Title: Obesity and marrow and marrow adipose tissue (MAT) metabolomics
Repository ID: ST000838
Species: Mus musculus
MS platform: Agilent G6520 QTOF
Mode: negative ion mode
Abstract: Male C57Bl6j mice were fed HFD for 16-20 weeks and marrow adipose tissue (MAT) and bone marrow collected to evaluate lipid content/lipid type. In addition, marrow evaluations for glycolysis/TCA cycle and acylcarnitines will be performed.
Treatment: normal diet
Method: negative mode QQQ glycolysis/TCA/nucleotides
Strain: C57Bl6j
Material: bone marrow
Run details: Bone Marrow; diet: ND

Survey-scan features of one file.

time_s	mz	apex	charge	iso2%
393	924.892	1.9e3	-	-
393	256.853	1.8e3	-	-
393	720.037	1.6e3	-	-
393	1123.293	1.6e3	-	-
393	690.060	1.2e3	-	-
393	959.861	1.2e3	-	-
394	1117.296	5.5e3	1	-
394	1113.305	2.9e3	-	-
394	925.891	2.7e3	-	-
394	663.076	2.4e3	-	-
394	1147.271	2.3e3	-	-
394	983.851	1.8e3	-	-
394	1017.819	1.5e3	-	-
394	272.880	1.4e3	-	-
394	550.642	1.3e3	-	-
394	486.668	1.2e3	-	-
394	604.243	1.2e3	-	-
395	723.031	3.4e3	-	-
395	868.929	3.2e3	-	-
395	692.055	3.2e3	-	-
395	926.889	3.2e3	-	-
395	721.035	3.1e3	-	-
395	724.031	2.9e3	1	-
395	695.050	2.9e3	-	-
395	1013.829	2.7e3	-	-
395	866.933	2.7e3	-	-
395	895.912	2.5e3	-	-
395	1073.784	2.2e3	1	-
395	811.968	2.2e3	-	-
395	1045.804	2.1e3	-	-
395	877.484	1.9e3	-	-
395	1188.715	1.8e3	-	-
395	662.077	1.6e3	-	-
395	719.039	1.2e3	-	-
395	776.468	1.1e3	-	-
396	867.931	3.6e3	-	-
396	896.912	3.3e3	-	-
396	837.952	3.1e3	-	-
396	956.869	2.8e3	1	63
396	809.970	2.6e3	-	-
396	808.972	2.4e3	-	-
396	954.870	2.4e3	-	-
396	1101.768	2.3e3	-	-
396	836.953	2.1e3	-	-
396	984.849	2.0e3	-	-
396	781.990	2.0e3	-	-
396	986.845	2.0e3	-	-
396	1129.750	1.8e3	-	-
396	778.994	1.7e3	-	-
396	923.894	1.4e3	-	-
396	432.728	1.2e3	-	-
396	1135.738	1.0e3	-	-
396	697.051	1.0e3	-	-
396	774.467	1.0e3	-	-
397	897.910	3.6e3	1	63
397	838.950	3.5e3	-	-
397	1043.807	2.6e3	-	-
397	252.834	2.4e3	-	-
397	779.993	2.2e3	-	-
397	841.945	2.1e3	1	-
397	1103.762	2.1e3	1	-
397	1176.247	1.9e3	-	-
397	953.871	1.8e3	-	-
397	1099.774	1.8e3	1	-
397	202.057	1.7e3	-	-
397	540.634	1.5e3	-	-
397	1174.246	1.5e3	-	-
397	366.756	1.4e3	-	-
397	1111.305	1.3e3	-	-
397	1040.814	1.3e3	-	-
397	374.768	1.3e3	-	-
397	1069.793	1.1e3	-	-
398	250.837	4.2e3	-	-
398	1015.826	2.6e3	1	-
398	928.886	2.6e3	1	-
398	1012.829	2.5e3	-	-
398	1131.745	2.5e3	1	-
398	1072.788	2.3e3	-	-
398	882.459	2.1e3	-	-
398	426.712	2.0e3	-	-
398	1041.812	1.9e3	-	-
398	1162.725	1.8e3	1	-
398	484.671	1.8e3	-	-
398	482.674	1.6e3	-	-
398	604.590	1.0e3	-	-
399	870.926	2.0e3	-	-
399	782.989	1.6e3	-	-
399	1011.833	1.6e3	-	-
399	1192.696	1.5e3	-	-
399	1070.805	1.5e3	-	-
399	987.844	1.5e3	-	-
399	1157.729	1.2e3	-	-
399	428.709	1.2e3	-	-
399	129.037	1.1e3	-	-
400	840.946	2.9e3	-	-
400	1042.809	2.5e3	-	-
400	1044.809	2.5e3	-	-
400	1189.704	2.3e3	1	-
400	1159.726	2.3e3	1	-
400	985.848	2.0e3	-	-
400	1070.789	1.8e3	-	-
400	1046.801	1.6e3	-	-
400	812.967	1.5e3	-	-
400	742.465	1.4e3	-	-
401	955.871	2.5e3	-	-
401	1071.789	2.0e3	-	-
401	894.916	1.9e3	-	-
401	424.714	1.8e3	-	-
401	1177.232	1.8e3	-	-
401	1133.741	1.7e3	1	-
401	602.586	1.4e3	-	-
401	513.745	1.4e3	-	-
401	952.876	1.2e3	-	-
401	492.685	1.0e3	-	-
402	1175.242	2.4e3	-	-
402	939.417	2.0e3	-	-
402	542.630	1.6e3	-	-
402	1158.725	1.6e3	-	-
402	588.588	1.6e3	-	-
402	976.302	1.5e3	-	-
402	835.958	1.3e3	-	-
402	1117.896	1.2e3	-	-
402	930.879	1.2e3	-	-
402	806.975	1.2e3	-	-
402	1017.829	1.1e3	-	-
402	1098.776	1.0e3	-	-
403	1130.748	2.2e3	-	-
403	1102.769	2.0e3	-	-
403	1191.699	1.8e3	-	-
403	1128.746	1.5e3	-	-
403	569.276	1.2e3	-	-
403	1116.572	1.2e3	-	-
403	1135.888	1.0e3	-	-
404	1113.280	2.0e3	-	-
404	600.589	1.7e3	-	-
404	1186.708	1.3e3	-	-
404	1136.556	1.1e3	-	-
404	703.595	1.0e3	-	-
406	626.540	1.2e3	-	-
406	829.495	1.1e3	-	-
407	888.502	1.5e3	-	-
407	1090.875	1.2e3	-	-
407	198.893	1.1e3	-	-
407	1135.234	1.1e3	-	-
407	1105.750	1.1e3	-	-
408	568.272	2.8e3	-	-
408	1012.837	1.5e3	-	-
408	1146.858	1.0e3	-	-
410	1055.264	2.6e3	-	-
410	742.461	2.0e3	-	-
410	1087.550	1.6e3	-	-
411	937.342	1.4e3	-	-
411	1141.194	1.4e3	-	-
411	626.543	1.3e3	-	-
411	302.042	1.2e3	-	-
411	1140.213	1.2e3	-	-
412	132.922	1.8e3	-	-
412	1122.193	1.2e3	-	-
413	966.310	4.6e3	-	-
413	1034.254	3.2e3	-	-
413	272.001	1.1e3	-	-
414	940.328	5.2e3	-	-
414	1172.166	1.9e3	-	-
414	1126.862	1.8e3	-	-
414	1146.845	1.4e3	-	-
414	1151.187	1.2e3	-	-
414	1083.239	1.2e3	-	-
415	969.308	5.2e3	-	-
415	1024.268	4.3e3	-	-
415	1027.267	4.2e3	-	-
415	885.457	3.6e3	-	-
415	769.446	3.1e3	1	-
415	1177.164	2.2e3	-	-
415	614.561	2.2e3	-	-
415	820.416	2.1e3	-	-
415	1068.900	1.9e3	-	-
415	1124.866	1.7e3	-	-
415	741.462	1.3e3	-	-
415	1179.166	1.2e3	-	-
415	907.354	1.1e3	-	-
415	310.793	1.1e3	-	-
415	1164.825	1.0e3	-	-
416	909.351	4.2e3	-	-
416	1143.187	3.7e3	-	-
416	879.374	2.6e3	-	-
416	791.445	2.6e3	-	-
416	1068.238	2.4e3	-	-
416	1091.221	2.1e3	1	-
416	332.753	1.9e3	-	-
416	1171.173	1.3e3	-	-
416	1143.518	1.2e3	-	-
416	208.935	1.1e3	-	-
417	942.324	5.1e3	-	-
417	998.288	4.7e3	-	-
417	1175.170	3.1e3	-	-
417	522.288	2.7e3	-	-
417	1087.557	2.2e3	-	-
417	588.578	2.2e3	-	-
417	1066.904	1.8e3	-	-
417	937.333	1.8e3	-	-
417	1033.259	1.8e3	-	-
417	1082.233	1.3e3	-	-
417	946.322	1.3e3	-	-
417	1128.841	1.2e3	-	-
417	1049.581	1.2e3	-	-
418	382.724	4.5e3	-	-
418	997.291	4.0e3	-	-
418	707.491	2.4e3	-	-
418	645.538	2.2e3	-	-
418	1120.206	1.8e3	-	-
418	1054.250	1.7e3	-	-
418	1125.531	1.7e3	-	-
418	705.494	1.6e3	-	-
418	1127.531	1.5e3	-	-
418	1010.278	1.5e3	-	-
418	1145.520	1.4e3	-	-
418	804.415	1.3e3	-	-
418	829.409	1.2e3	-	-
418	888.360	1.0e3	-	-
418	789.472	1.0e3	-	-
419	1090.219	4.7e3	-	-
419	1084.228	3.8e3	-	-
419	908.352	3.5e3	-	-
419	1142.189	3.1e3	-	-
419	146.984	2.8e3	-	-
419	1003.282	2.4e3	1	-
419	995.291	1.6e3	-	-
419	705.499	1.5e3	-	-
419	906.356	1.2e3	-	-
419	704.497	1.1e3	-	-
420	884.366	5.5e3	1	53
420	682.505	4.8e3	-	-
420	858.380	2.7e3	-	-
420	544.275	2.6e3	-	-
420	1107.544	2.0e3	-	-
420	1106.220	1.8e3	-	-
420	886.511	1.2e3	-	-
420	1104.225	1.2e3	-	-
420	1140.196	1.0e3	-	-
420	771.442	1.0e3	-	-
420	912.994	1.0e3	-	-
421	1145.184	5.5e3	-	-
421	1000.285	5.3e3	-	-
421	974.298	5.2e3	-	-
421	880.371	4.6e3	-	-
421	1056.247	4.3e3	1	109
421	1116.204	4.3e3	1	-
421	621.551	4.2e3	-	-
421	732.477	4.0e3	-	-
421	939.331	4.0e3	-	-
421	1114.207	3.2e3	-	-
421	916.340	3.0e3	-	-
421	1055.252	2.7e3	-	-
421	1126.201	1.9e3	-	-
421	1108.213	1.9e3	-	-
421	1088.884	1.9e3	-	-
421	568.584	1.7e3	-	-
421	849.396	1.7e3	-	-
421	1108.874	1.4e3	-	-
421	878.384	1.2e3	-	-
421	761.457	1.1e3	-	-
421	1009.608	1.1e3	-	-
421	148.982	1.0e3	-	-
421	1064.905	1.0e3	-	-
422	448.672	5.3e3	-	-
422	646.537	4.5e3	-	-
422	589.575	3.5e3	-	-
422	973.301	3.4e3	-	-
422	967.311	3.2e3	-	-
422	1061.242	2.5e3	1	46
422	1086.890	2.4e3	3	-
422	390.713	2.3e3	-	-
422	1025.270	2.2e3	-	-
422	865.492	2.2e3	-	-
422	1104.877	1.6e3	-	-
422	450.669	1.6e3	-	-
422	860.378	1.4e3	-	-
422	1147.512	1.4e3	-	-
422	365.138	1.0e3	-	-
422	1126.323	1.0e3	-	-
423	96.923	3.8e3	-	-
423	821.415	3.7e3	-	-
423	617.557	3.6e3	-	-
423	652.528	2.7e3	-	-
423	996.291	2.7e3	-	-
423	592.572	2.4e3	1	-
423	706.493	2.0e3	-	-
423	1106.876	2.0e3	-	-
423	684.502	1.9e3	-	-
423	1067.570	1.9e3	-	-
423	1124.202	1.6e3	-	-
423	887.360	1.6e3	-	-
423	1022.274	1.5e3	-	-
423	587.579	1.3e3	-	-
423	272.008	1.1e3	-	-
424	1148.180	5.0e3	1	48
424	1115.215	3.9e3	-	-
424	274.794	2.6e3	-	-
424	1173.171	2.6e3	1	-
424	1176.163	2.6e3	-	-
424	788.440	2.1e3	-	-
424	848.396	2.0e3	-	-
424	1089.553	1.7e3	-	-
424	687.620	1.3e3	-	-
424	1084.892	1.2e3	3	-
424	189.973	1.2e3	-	-
425	855.386	5.1e3	-	-
425	1089.222	4.3e3	-	-
425	74.026	3.5e3	-	-
425	762.456	2.5e3	-	-
425	1065.574	1.6e3	-	-
425	1085.558	1.6e3	-	-
425	1145.515	1.6e3	-	-
425	975.298	1.5e3	-	-
425	1122.201	1.2e3	-	-
425	1008.281	1.1e3	-	-
426	763.454	4.4e3	-	-
426	161.996	3.1e3	-	-
426	945.321	2.0e3	-	-
426	270.971	1.4e3	-	-
426	395.830	1.4e3	-	-
426	1166.170	1.0e3	-	-
427	1029.264	4.9e3	-	-
427	681.507	3.6e3	-	-
427	672.521	1.8e3	-	-
427	1069.569	1.5e3	-	-
427	1144.849	1.5e3	-	-
427	995.294	1.2e3	-	-
428	1001.284	4.7e3	1	-
428	708.492	2.2e3	-	-
428	917.338	1.4e3	1	-
428	978.293	1.2e3	-	-
428	1110.214	1.1e3	-	-
428	1164.181	1.0e3	-	-
428	1006.280	1.0e3	-	-
429	938.330	3.0e3	-	-
429	591.573	3.0e3	-	-
429	976.295	2.3e3	-	-
429	1105.547	1.7e3	-	-
429	261.136	1.7e3	-	-
429	829.401	1.2e3	1	-
429	627.665	1.2e3	-	-
429	867.489	1.2e3	-	-
429	1109.538	1.1e3	-	-
430	508.628	3.3e3	-	-
430	189.028	2.9e3	-	-
430	944.322	2.7e3	-	-
430	1178.162	1.8e3	1	42
430	571.705	1.1e3	-	-
431	799.424	2.1e3	-	-
431	1066.240	1.8e3	-	-
431	1048.254	1.3e3	-	-
431	1047.584	1.3e3	-	-
432	828.404	2.1e3	-	-
432	1036.251	1.7e3	-	-
432	1112.208	1.5e3	-	-
432	1144.857	1.4e3	-	-
432	878.375	1.3e3	-	-
432	513.744	1.2e3	-	-
433	1128.197	1.5e3	-	-
433	350.111	1.3e3	-	-
433	653.526	1.3e3	-	-
433	689.618	1.2e3	-	-
433	593.568	1.2e3	-	-
433	946.318	1.2e3	-	-
434	709.489	1.9e3	-	-
434	511.747	1.7e3	-	-
434	1141.190	1.5e3	-	-
434	134.915	1.3e3	-	-
434	1099.315	1.2e3	-	-
434	163.993	1.1e3	-	-
434	685.623	1.1e3	-	-
434	1124.330	1.1e3	-	-
435	651.529	4.4e3	-	-
435	629.663	1.6e3	-	-
435	631.660	1.2e3	-	-
436	943.326	3.9e3	-	-
436	590.575	3.6e3	-	-
436	1112.217	1.4e3	-	-
436	1070.237	1.3e3	-	-
436	540.754	1.3e3	-	-
436	156.879	1.2e3	-	-
436	687.621	1.2e3	-	-
436	1164.837	1.0e3	-	-
437	189.025	2.8e3	-	-
437	887.459	1.5e3	-	-
438	733.476	2.4e3	-	-
439	302.047	1.3e3	-	-
439	119.045	1.1e3	-	-
440	496.272	2.1e3	-	-
440	455.785	1.3e3	-	-
440	272.004	1.3e3	-	-
440	1121.220	1.2e3	-	-
440	710.488	1.0e3	-	-
442	520.272	2.6e3	-	-
442	538.758	1.2e3	-	-
442	480.800	1.2e3	-	-
442	598.712	1.0e3	-	-
442	105.039	1.0e3	-	-
443	212.841	5.1e3	-	-
